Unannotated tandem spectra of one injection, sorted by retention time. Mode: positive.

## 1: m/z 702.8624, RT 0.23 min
80.9486 [235];
96.9217 [144];
98.9191 [154];
196.8626 [185];
198.8622 [134];
200.8554 [105];
206.8935 [508];
208.8898 [241];
216.9215 [409];
244.8691 [444];
246.8663 [200];
254.8203 [225];
256.8188 [327];
258.8168 [226];
264.8511 [156];
266.8470 [280];
270.7956 [154];
272.7945 [181];
302.8286 [1000];
304.8246 [896];
306.8237 [194];
318.8033 [149];
360.7875 [331];
362.7845 [508];
364.7833 [221];
382.7663 [171];
418.7435 [114];
420.7411 [360];
422.7407 [219];
476.7031 [185];
478.7032 [336];
480.6977 [415];
482.7044 [166];
536.6615 [125];
538.6519 [167];
654.5795 [102]

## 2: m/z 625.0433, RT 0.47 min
477.9885 [52];
540.0054 [121];
558.0161 [49];
622.0289 [1000];
623.0317 [171]

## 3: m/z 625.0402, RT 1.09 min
477.9884 [47];
540.0059 [110];
558.0168 [41];
622.0289 [1000];
623.0322 [180]

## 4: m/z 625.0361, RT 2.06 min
477.9883 [47];
540.0059 [123];
558.0162 [44];
622.0290 [1000];
623.0327 [180]

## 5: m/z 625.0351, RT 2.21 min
477.9892 [43];
540.0062 [103];
622.0294 [1000];
623.0332 [184]

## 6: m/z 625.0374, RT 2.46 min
477.9883 [43];
540.0055 [113];
558.0175 [43];
622.0291 [1000];
623.0320 [178]

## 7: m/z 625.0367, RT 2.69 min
477.9891 [43];
540.0056 [112];
622.0290 [1000];
623.0322 [177]

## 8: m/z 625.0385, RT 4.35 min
477.9880 [41];
540.0056 [113];
558.0162 [42];
622.0288 [1000];
623.0319 [177]

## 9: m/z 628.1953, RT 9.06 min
73.0483 [149];
149.0439 [149];
167.0551 [76];
223.0638 [651];
224.0662 [87];
225.0444 [263];
226.0434 [55];
227.0423 [40];
266.9966 [140];
281.0510 [142];
285.0096 [392];
286.0122 [83];
287.0069 [117];
297.0804 [68];
299.0596 [418];
300.0613 [70];
301.0618 [73];
341.0166 [85];
355.0698 [1000];
356.0699 [357];
357.0653 [289];
358.0708 [66];
359.0258 [300];
360.0247 [66];
361.0254 [41];
371.0977 [145];
372.1002 [73];
373.0920 [49];
429.0888 [93];
430.0901 [73];
445.1172 [49];
625.0376 [83]

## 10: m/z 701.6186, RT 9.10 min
184.0721 [1000];
185.0762 [66];
337.2853 [43];
339.2858 [92];
355.3004 [79];
384.3260 [273];
385.3342 [54];
401.3530 [137];
402.3486 [50];
665.6018 [85];
666.6053 [46]

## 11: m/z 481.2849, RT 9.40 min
184.0717 [56];
478.3297 [124];
479.3281 [108];
481.2839 [1000]

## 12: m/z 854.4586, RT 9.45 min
303.9831 [61];
305.9800 [1000];
306.9810 [238];
307.9831 [57];
550.4940 [46];
854.4608 [502]

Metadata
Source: Mus musculus
MS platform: maXis
Study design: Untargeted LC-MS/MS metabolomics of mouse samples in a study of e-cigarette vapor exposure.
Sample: extract: methanol; method: C18 reversed-phase UHPLC, positive mode, maXis Impact
Title: SEED - - E-cig
